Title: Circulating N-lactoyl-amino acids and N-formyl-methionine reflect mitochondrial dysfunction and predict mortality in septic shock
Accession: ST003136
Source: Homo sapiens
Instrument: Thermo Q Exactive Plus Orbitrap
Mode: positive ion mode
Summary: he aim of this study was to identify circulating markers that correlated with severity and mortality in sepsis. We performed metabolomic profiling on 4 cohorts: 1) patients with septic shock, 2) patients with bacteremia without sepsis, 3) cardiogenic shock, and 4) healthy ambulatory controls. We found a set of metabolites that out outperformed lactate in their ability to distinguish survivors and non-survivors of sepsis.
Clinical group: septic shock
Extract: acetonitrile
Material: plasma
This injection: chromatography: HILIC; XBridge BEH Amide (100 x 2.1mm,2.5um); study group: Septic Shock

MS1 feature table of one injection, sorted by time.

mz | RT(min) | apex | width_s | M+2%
87.977 | 5.78 | 8.3e5 | 34 | -
268.975 | 5.78 | 7.1e5 | 23 | -
534.975 | 5.78 | 6.9e5 | 9 | -
778.034 | 5.78 | 6.2e5 | 5 | -
587.957 | 5.78 | 6.2e5 | 6 | -
717.985 | 5.78 | 5.9e5 | 5 | -
628.958 | 5.78 | 5.5e5 | 8 | -
535.497 | 5.78 | 5.4e5 | 5 | -
776.990 | 5.78 | 5.2e5 | 7 | -
751.963 | 5.78 | 4.9e5 | 7 | -
546.475 | 5.78 | 4.8e5 | 5 | -
858.031 | 5.78 | 4.4e5 | 5 | -
505.473 | 5.78 | 4.4e5 | 5 | -
186.909 | 5.78 | 4.2e5 | 7 | -
186.981 | 5.78 | 4.0e5 | 6 | -
588.479 | 5.78 | 3.8e5 | 6 | -
357.157 | 5.78 | 3.7e5 | 9 | -
587.475 | 5.78 | 3.6e5 | 6 | -
640.939 | 5.78 | 3.5e5 | 8 | -
244.954 | 5.78 | 3.5e5 | 20 | -
439.160 | 5.78 | 3.3e5 | 7 | -
558.937 | 5.78 | 3.0e5 | 7 | -
882.954 | 5.78 | 2.9e5 | 9 | -
135.003 | 5.78 | 2.4e5 | 33 | -
555.000 | 5.78 | 2.2e5 | 13 | -
599.015 | 5.80 | 1.6e6 | 14 | -
612.984 | 5.80 | 1.4e6 | 9 | -
268.979 | 5.80 | 1.3e6 | 32 | -
350.979 | 5.80 | 1.0e6 | 32 | -
75.444 | 5.80 | 9.1e5 | 13 | -
785.479 | 5.80 | 8.4e5 | 20 | -
418.989 | 5.80 | 8.3e5 | 20 | -
104.956 | 5.80 | 7.9e5 | 14 | -
867.482 | 5.80 | 7.1e5 | 11 | -
128.948 | 5.80 | 7.0e5 | 6 | -
616.977 | 5.80 | 6.7e5 | 5 | -
657.980 | 5.80 | 6.6e5 | 6 | -
268.850 | 5.80 | 6.0e5 | 7 | -
669.960 | 5.80 | 5.7e5 | 7 | -
84.555 | 5.80 | 4.6e5 | 8 | -
582.995 | 5.80 | 4.3e5 | 20 | -
698.981 | 5.80 | 3.9e5 | 7 | -
704.981 | 5.80 | 3.7e5 | 6 | -
518.015 | 5.80 | 3.7e5 | 10 | -
226.976 | 5.80 | 2.9e5 | 7 | -
514.976 | 5.80 | 2.7e5 | 7 | -
354.009 | 5.80 | 2.7e5 | 30 | -
825.980 | 5.82 | 1.6e6 | 13 | -
609.493 | 5.82 | 1.6e6 | 14 | -
855.001 | 5.82 | 1.3e6 | 8 | -
878.961 | 5.82 | 1.1e6 | 18 | -
896.002 | 5.82 | 9.4e5 | 7 | -
960.965 | 5.82 | 7.3e5 | 17 | -
172.980 | 5.82 | 6.5e5 | 32 | -
937.003 | 5.82 | 6.5e5 | 14 | -
855.502 | 5.82 | 6.0e5 | 7 | -
814.501 | 5.82 | 5.7e5 | 9 | -
514.968 | 5.82 | 4.9e5 | 11 | -
679.516 | 5.82 | 4.9e5 | 6 | -
78.106 | 5.82 | 4.4e5 | 8 | -
351.030 | 5.82 | 4.0e5 | 11 | -
989.984 | 5.82 | 3.3e5 | 13 | -
858.992 | 5.82 | 3.2e5 | 8 | -
966.024 | 5.82 | 3.2e5 | 8 | -
93.667 | 5.82 | 3.2e5 | 9 | -
780.984 | 5.82 | 3.1e5 | 6 | -
925.525 | 5.82 | 3.0e5 | 7 | -
792.965 | 5.82 | 2.9e5 | 5 | -
576.478 | 5.82 | 2.3e5 | 5 | -
541.951 | 5.82 | 2.0e5 | 7 | -
169.980 | 5.82 | 1.9e5 | 8 | -
378.062 | 5.82 | 1.9e5 | 9 | -
785.981 | 5.83 | 1.7e6 | 14 | -
772.997 | 5.83 | 1.6e6 | 13 | -
867.984 | 5.83 | 1.2e6 | 13 | -
381.079 | 5.83 | 1.2e6 | 5 | -
720.016 | 5.83 | 1.0e6 | 8 | -
638.012 | 5.83 | 9.8e5 | 14 | -
802.020 | 5.83 | 7.5e5 | 13 | -
527.991 | 5.83 | 6.5e5 | 11 | -
920.466 | 5.83 | 5.3e5 | 8 | -
268.852 | 5.83 | 5.1e5 | 28 | -
978.004 | 5.83 | 4.3e5 | 9 | -
638.514 | 5.83 | 3.4e5 | 11 | -
474.000 | 5.83 | 3.0e5 | 30 | -
813.999 | 5.85 | 1.5e6 | 13 | -
907.983 | 5.85 | 1.0e6 | 13 | -
447.108 | 5.85 | 7.5e5 | 5 | -
826.481 | 5.85 | 6.7e5 | 13 | -
500.992 | 5.85 | 5.2e5 | 13 | -
497.146 | 5.85 | 4.6e5 | 5 | -
349.113 | 5.85 | 4.5e5 | 5 | -
486.488 | 5.85 | 4.4e5 | 10 | -
884.021 | 5.85 | 4.3e5 | 10 | -
761.518 | 5.85 | 4.2e5 | 10 | -
415.143 | 5.87 | 5.7e5 | 6 | -
269.027 | 5.87 | 4.4e5 | 11 | -
773.999 | 5.87 | 3.4e5 | 11 | -
990.488 | 5.87 | 2.8e5 | 9 | -
105.042 | 5.87 | 2.2e5 | 33 | -
84.044 | 5.89 | 1.9e6 | 6 | -
152.032 | 5.89 | 1.8e6 | 6 | -
765.062 | 5.89 | 1.6e6 | 6 | -
625.017 | 5.89 | 1.5e6 | 6 | -
543.014 | 5.89 | 1.5e6 | 5 | -
611.014 | 5.89 | 1.4e6 | 3 | -
570.012 | 5.89 | 1.2e6 | 6 | -
707.019 | 5.89 | 1.1e6 | 6 | -
622.995 | 5.89 | 9.7e5 | 5 | -
523.097 | 5.89 | 9.2e5 | 5 | -
529.011 | 5.89 | 9.0e5 | 6 | -
789.022 | 5.89 | 8.6e5 | 5 | -
687.104 | 5.89 | 8.2e5 | 5 | -
847.065 | 5.89 | 8.0e5 | 5 | -
128.949 | 5.89 | 7.5e5 | 15 | -
693.016 | 5.89 | 7.4e5 | 5 | -
186.984 | 5.89 | 7.3e5 | 32 | -
207.014 | 5.89 | 6.9e5 | 6 | -
603.034 | 5.89 | 6.8e5 | 5 | -
734.017 | 5.89 | 6.6e5 | 6 | -
459.031 | 5.89 | 6.5e5 | 5 | -
253.015 | 5.89 | 6.4e5 | 5 | -
745.999 | 5.89 | 6.4e5 | 5 | -
105.005 | 5.89 | 5.7e5 | 13 | -
105.000 | 5.89 | 5.4e5 | 9 | -
716.978 | 5.89 | 5.3e5 | 3 | -
488.009 | 5.89 | 5.3e5 | 5 | -
371.020 | 5.89 | 4.5e5 | 7 | -
929.069 | 5.89 | 4.4e5 | 7 | -
458.988 | 5.89 | 3.9e5 | 5 | -
400.989 | 5.89 | 3.9e5 | 5 | -
187.015 | 5.89 | 3.1e5 | 7 | -
123.003 | 5.89 | 2.8e5 | 31 | -
289.017 | 5.89 | 2.3e5 | 6 | -
461.011 | 5.91 | 1.9e6 | 6 | -
581.993 | 5.91 | 8.6e5 | 7 | -
663.996 | 5.91 | 8.6e5 | 5 | -
652.015 | 5.91 | 8.3e5 | 5 | -
540.991 | 5.91 | 8.1e5 | 6 | -
499.990 | 5.91 | 8.0e5 | 5 | -
377.028 | 5.91 | 6.9e5 | 5 | -
359.091 | 5.91 | 5.4e5 | 5 | -
593.973 | 5.91 | 5.3e5 | 5 | -
675.977 | 5.91 | 5.0e5 | 6 | -
552.972 | 5.91 | 4.9e5 | 5 | -
816.021 | 5.91 | 4.1e5 | 5 | -
511.970 | 5.91 | 3.7e5 | 5 | -
84.556 | 5.91 | 3.6e5 | 10 | -
101.071 | 5.91 | 2.4e5 | 6 | -
187.004 | 5.93 | 1.7e6 | 28 | -
90.977 | 5.93 | 6.0e5 | 34 | -
364.047 | 5.93 | 4.7e5 | 5 | -
282.044 | 5.93 | 4.5e5 | 10 | -
78.107 | 5.93 | 3.7e5 | 7 | -
178.059 | 5.95 | 1.4e6 | 8 | -
200.041 | 5.95 | 1.4e6 | 8 | -
156.077 | 5.95 | 1.2e6 | 8 | -
478.026 | 5.95 | 7.3e5 | 6 | -
592.004 | 5.95 | 3.4e5 | 7 | -
314.020 | 5.97 | 1.7e6 | 7 | -
235.027 | 5.97 | 1.5e6 | 7 | -
481.036 | 5.97 | 1.0e6 | 6 | -
232.017 | 5.97 | 8.1e5 | 7 | -
396.023 | 5.97 | 6.2e5 | 6 | -
563.039 | 5.97 | 6.2e5 | 6 | -
263.137 | 5.97 | 4.8e5 | 6 | -
669.003 | 5.97 | 2.5e5 | 6 | -
175.006 | 5.97 | 2.4e5 | 5 | -
109.060 | 5.99 | 1.2e6 | 7 | -
399.033 | 5.99 | 1.0e6 | 7 | -
340.991 | 5.99 | 8.9e5 | 7 | -
106.050 | 5.99 | 7.6e5 | 7 | -
241.154 | 5.99 | 7.1e5 | 6 | -
257.009 | 5.99 | 6.4e5 | 6 | -
645.041 | 5.99 | 4.5e5 | 5 | -
337.981 | 5.99 | 4.3e5 | 7 | -
560.029 | 5.99 | 4.2e5 | 5 | -
521.983 | 5.99 | 3.4e5 | 9 | -
587.000 | 5.99 | 3.4e5 | 6 | -
427.945 | 5.99 | 3.4e5 | 26 | -
308.083 | 5.99 | 2.6e5 | 5 | -
419.984 | 5.99 | 2.5e5 | 5 | -
504.997 | 5.99 | 2.3e5 | 6 | -
362.095 | 6.01 | 1.9e6 | 5 | -
155.043 | 6.01 | 1.4e6 | 6 | -
341.031 | 6.01 | 1.2e6 | 7 | -
133.061 | 6.01 | 1.1e6 | 5 | -
296.066 | 6.01 | 8.0e5 | 5 | -
259.028 | 6.01 | 7.9e5 | 7 | -
332.106 | 6.01 | 7.3e5 | 5 | -
423.034 | 6.01 | 4.8e5 | 6 | -
505.037 | 6.01 | 4.4e5 | 6 | -
199.006 | 6.01 | 3.6e5 | 5 | -
587.040 | 6.01 | 3.5e5 | 6 | -
615.912 | 6.03 | 8.7e5 | 18 | -
147.121 | 6.03 | 8.4e5 | 5 | -
104.957 | 6.03 | 7.4e5 | 15 | -
109.026 | 6.03 | 7.3e5 | 5 | -
414.108 | 6.03 | 7.0e5 | 6 | -
186.909 | 6.03 | 3.8e5 | 29 | -
321.017 | 6.05 | 9.9e5 | 7 | -
738.917 | 6.05 | 9.1e5 | 18 | -
261.046 | 6.05 | 7.3e5 | 5 | -
709.895 | 6.05 | 5.0e5 | 20 | -
403.020 | 6.05 | 3.6e5 | 7 | -
85.040 | 6.05 | 2.2e5 | 10 | -
892.919 | 6.05 | 1.8e5 | 8 | -
364.992 | 6.05 | 1.6e5 | 6 | -
272.956 | 6.05 | 1.5e5 | 10 | -
129.957 | 6.06 | 1.6e6 | 33 | -
104.977 | 6.06 | 3.8e5 | 24 | -
105.008 | 6.06 | 2.9e5 | 6 | -
268.936 | 6.06 | 2.8e5 | 21 | -
551.952 | 6.06 | 2.6e5 | 14 | -
721.876 | 6.06 | 2.3e5 | 8 | -
575.412 | 6.06 | 2.0e5 | 15 | -
522.926 | 6.06 | 1.4e5 | 8 | -
214.006 | 6.08 | 1.8e6 | 5 | -
148.060 | 6.08 | 1.3e6 | 5 | -
296.009 | 6.08 | 1.0e6 | 5 | -
668.894 | 6.08 | 1.0e6 | 17 | -
128.949 | 6.08 | 9.6e5 | 17 | -
533.909 | 6.08 | 9.3e5 | 18 | -
130.958 | 6.08 | 9.0e5 | 33 | -
378.062 | 6.08 | 6.9e5 | 7 | -
294.938 | 6.08 | 6.3e5 | 24 | -
627.892 | 6.08 | 5.9e5 | 10 | -
253.999 | 6.08 | 5.5e5 | 6 | -
251.952 | 6.08 | 4.8e5 | 26 | -
460.015 | 6.08 | 3.3e5 | 6 | -
885.881 | 6.08 | 2.6e5 | 14 | -
534.410 | 6.08 | 2.3e5 | 15 | -
460.066 | 6.08 | 2.3e5 | 6 | -
415.959 | 6.08 | 2.2e5 | 24 | -
762.877 | 6.08 | 2.0e5 | 10 | -
317.925 | 6.08 | 1.9e5 | 7 | -
313.143 | 6.08 | 1.8e5 | 14 | -
384.073 | 6.10 | 1.7e6 | 5 | -
302.070 | 6.10 | 1.5e6 | 5 | -
214.056 | 6.10 | 1.2e6 | 7 | -
159.076 | 6.10 | 8.1e5 | 5 | -
439.925 | 6.10 | 6.3e5 | 14 | -
548.080 | 6.10 | 6.2e5 | 5 | -
630.082 | 6.10 | 5.9e5 | 8 | -
466.076 | 6.10 | 5.9e5 | 8 | -
296.059 | 6.10 | 5.9e5 | 6 | -
378.921 | 6.10 | 3.9e5 | 22 | -
106.972 | 6.10 | 3.6e5 | 24 | -
698.417 | 6.10 | 2.9e5 | 11 | -
598.872 | 6.10 | 2.9e5 | 10 | -
211.960 | 6.10 | 1.6e5 | 5 | -
171.149 | 6.10 | 1.4e5 | 6 | -
264.119 | 6.12 | 9.4e5 | 6 | -
492.907 | 6.12 | 9.4e5 | 18 | -
182.115 | 6.12 | 7.8e5 | 6 | -
545.890 | 6.12 | 4.0e5 | 17 | -
844.881 | 6.12 | 3.5e5 | 14 | -
967.886 | 6.12 | 2.3e5 | 11 | -
856.861 | 6.12 | 2.2e5 | 10 | -
774.857 | 6.12 | 2.2e5 | 7 | -
832.900 | 6.14 | 1.1e6 | 18 | -
791.899 | 6.14 | 5.9e5 | 14 | -
914.903 | 6.14 | 5.8e5 | 16 | -
592.953 | 6.14 | 4.7e5 | 9 | -
821.422 | 6.14 | 3.8e5 | 13 | -
984.926 | 6.14 | 3.8e5 | 20 | -
938.864 | 6.14 | 2.5e5 | 8 | -
521.928 | 6.16 | 1.8e6 | 21 | -
128.949 | 6.16 | 1.0e6 | 15 | -
104.980 | 6.16 | 6.6e5 | 13 | -
797.460 | 6.16 | 6.5e5 | 8 | -
768.439 | 6.16 | 4.9e5 | 17 | -
269.148 | 6.16 | 4.7e5 | 14 | -
674.957 | 6.16 | 4.2e5 | 9 | -
873.901 | 6.16 | 4.0e5 | 24 | -
186.912 | 6.16 | 3.7e5 | 6 | -
739.417 | 6.16 | 3.6e5 | 8 | -
187.082 | 6.16 | 3.4e5 | 26 | -
186.967 | 6.16 | 3.3e5 | 22 | -
129.003 | 6.16 | 1.9e5 | 15 | -
750.897 | 6.18 | 9.1e5 | 18 | -
656.914 | 6.18 | 7.9e5 | 18 | -
75.444 | 6.18 | 7.2e5 | 6 | -
520.919 | 6.18 | 7.0e5 | 23 | -
646.912 | 6.18 | 6.7e5 | 18 | -
187.008 | 6.18 | 6.2e5 | 9 | -
624.930 | 6.18 | 4.5e5 | 22 | -
187.080 | 6.18 | 4.4e5 | 32 | -
399.927 | 6.18 | 3.7e5 | 28 | -
269.050 | 6.18 | 3.6e5 | 11 | -
434.984 | 6.18 | 3.5e5 | 11 | -
966.022 | 6.18 | 3.4e5 | 5 | -
903.424 | 6.18 | 3.1e5 | 15 | -
915.402 | 6.18 | 3.0e5 | 8 | -
604.932 | 6.18 | 2.7e5 | 13 | -
187.024 | 6.18 | 2.7e5 | 30 | -
824.970 | 6.18 | 2.5e5 | 29 | -
606.955 | 6.18 | 1.9e5 | 10 | -
128.938 | 6.18 | 1.6e5 | 10 | -
685.934 | 6.20 | 1.7e6 | 20 | -
187.005 | 6.20 | 1.6e6 | 6 | -
609.493 | 6.20 | 1.4e6 | 7 | -
551.451 | 6.20 | 1.0e6 | 9 | -
972.945 | 6.20 | 1.0e6 | 9 | -
660.964 | 6.20 | 9.7e5 | 17 | -
105.028 | 6.20 | 8.6e5 | 15 | -
732.497 | 6.20 | 8.5e5 | 7 | -
715.457 | 6.20 | 7.3e5 | 8 | -
879.462 | 6.20 | 6.9e5 | 8 | -
728.915 | 6.20 | 5.0e5 | 21 | -
920.464 | 6.20 | 4.5e5 | 8 | -
87.218 | 6.20 | 4.5e5 | 6 | -
855.502 | 6.20 | 4.4e5 | 7 | -
950.963 | 6.20 | 4.1e5 | 9 | -
563.431 | 6.20 | 4.1e5 | 21 | -
679.515 | 6.20 | 3.8e5 | 7 | -
187.010 | 6.20 | 3.5e5 | 13 | -
129.002 | 6.20 | 3.0e5 | 33 | -
870.938 | 6.20 | 2.3e5 | 18 | -
825.979 | 6.22 | 1.9e6 | 7 | -
772.997 | 6.22 | 1.8e6 | 7 | -
767.938 | 6.22 | 1.7e6 | 17 | -
650.494 | 6.22 | 1.7e6 | 6 | -
580.472 | 6.22 | 1.5e6 | 9 | -
621.473 | 6.22 | 1.5e6 | 8 | -
704.953 | 6.22 | 1.4e6 | 9 | -
919.964 | 6.22 | 1.4e6 | 7 | -
855.001 | 6.22 | 1.4e6 | 7 | -
878.961 | 6.22 | 1.4e6 | 7 | -
813.999 | 6.22 | 1.4e6 | 6 | -
662.475 | 6.22 | 1.3e6 | 8 | -
849.940 | 6.22 | 1.3e6 | 8 | -
907.982 | 6.22 | 1.3e6 | 6 | -
691.495 | 6.22 | 1.2e6 | 7 | -
703.476 | 6.22 | 1.2e6 | 7 | -
638.012 | 6.22 | 1.1e6 | 7 | -
779.918 | 6.22 | 1.1e6 | 17 | -
518.966 | 6.22 | 1.1e6 | 24 | -
744.478 | 6.22 | 1.1e6 | 7 | -
674.455 | 6.22 | 1.0e6 | 8 | -
884.021 | 6.22 | 1.0e6 | 5 | -
574.911 | 6.22 | 9.4e5 | 18 | -
592.452 | 6.22 | 9.4e5 | 7 | -
960.965 | 6.22 | 9.4e5 | 7 | -
336.986 | 6.22 | 9.2e5 | 32 | -
896.002 | 6.22 | 8.9e5 | 7 | -
228.022 | 6.22 | 8.9e5 | 32 | -
720.015 | 6.22 | 8.6e5 | 7 | -
802.019 | 6.22 | 7.7e5 | 6 | -
838.461 | 6.22 | 7.4e5 | 8 | -
826.481 | 6.22 | 7.1e5 | 7 | -
486.488 | 6.22 | 6.6e5 | 7 | -
989.986 | 6.22 | 6.4e5 | 5 | -
867.481 | 6.22 | 6.3e5 | 8 | -
908.485 | 6.22 | 6.3e5 | 6 | -
78.107 | 6.22 | 6.2e5 | 7 | -
809.440 | 6.22 | 5.7e5 | 8 | -
850.443 | 6.22 | 5.3e5 | 8 | -
602.922 | 6.22 | 5.3e5 | 25 | -
84.556 | 6.22 | 5.2e5 | 5 | -
961.466 | 6.22 | 5.2e5 | 9 | -
761.518 | 6.22 | 4.6e5 | 5 | -
251.983 | 6.22 | 4.1e5 | 32 | -
564.909 | 6.22 | 4.1e5 | 18 | -
896.502 | 6.22 | 4.0e5 | 5 | -
868.959 | 6.22 | 4.0e5 | 9 | -
308.990 | 6.22 | 3.5e5 | 11 | -
944.424 | 6.22 | 3.5e5 | 7 | -
932.445 | 6.22 | 3.4e5 | 23 | -
978.003 | 6.22 | 3.2e5 | 6 | -
843.520 | 6.22 | 2.9e5 | 8 | -
278.944 | 6.22 | 2.8e5 | 28 | -
108.249 | 6.22 | 2.4e5 | 29 | -
87.749 | 6.22 | 2.2e5 | 30 | -
93.667 | 6.22 | 2.2e5 | 7 | -
80.769 | 6.22 | 2.1e5 | 7 | -
598.991 | 6.22 | 2.1e5 | 14 | -
603.931 | 6.24 | 1.7e6 | 18 | -
785.479 | 6.24 | 1.3e6 | 6 | -
270.977 | 6.24 | 1.3e6 | 33 | -
697.915 | 6.24 | 1.0e6 | 17 | -
786.955 | 6.24 | 1.0e6 | 10 | -
510.449 | 6.24 | 9.0e5 | 25 | -
633.454 | 6.24 | 8.3e5 | 10 | -
902.922 | 6.24 | 7.8e5 | 10 | -
937.002 | 6.24 | 6.4e5 | 7 | -
686.436 | 6.24 | 6.4e5 | 22 | -
147.022 | 6.24 | 6.3e5 | 32 | -
469.448 | 6.24 | 6.2e5 | 8 | -
949.485 | 6.24 | 5.5e5 | 8 | -
742.967 | 6.24 | 5.4e5 | 29 | -
542.927 | 6.24 | 5.0e5 | 18 | -
810.917 | 6.24 | 4.9e5 | 18 | -
973.448 | 6.24 | 3.8e5 | 8 | -
706.933 | 6.24 | 3.4e5 | 25 | -
788.935 | 6.24 | 3.2e5 | 18 | -
255.986 | 6.24 | 2.9e5 | 9 | -
616.413 | 6.24 | 2.9e5 | 13 | -
212.972 | 6.24 | 2.6e5 | 29 | -
555.000 | 6.24 | 2.6e5 | 11 | -
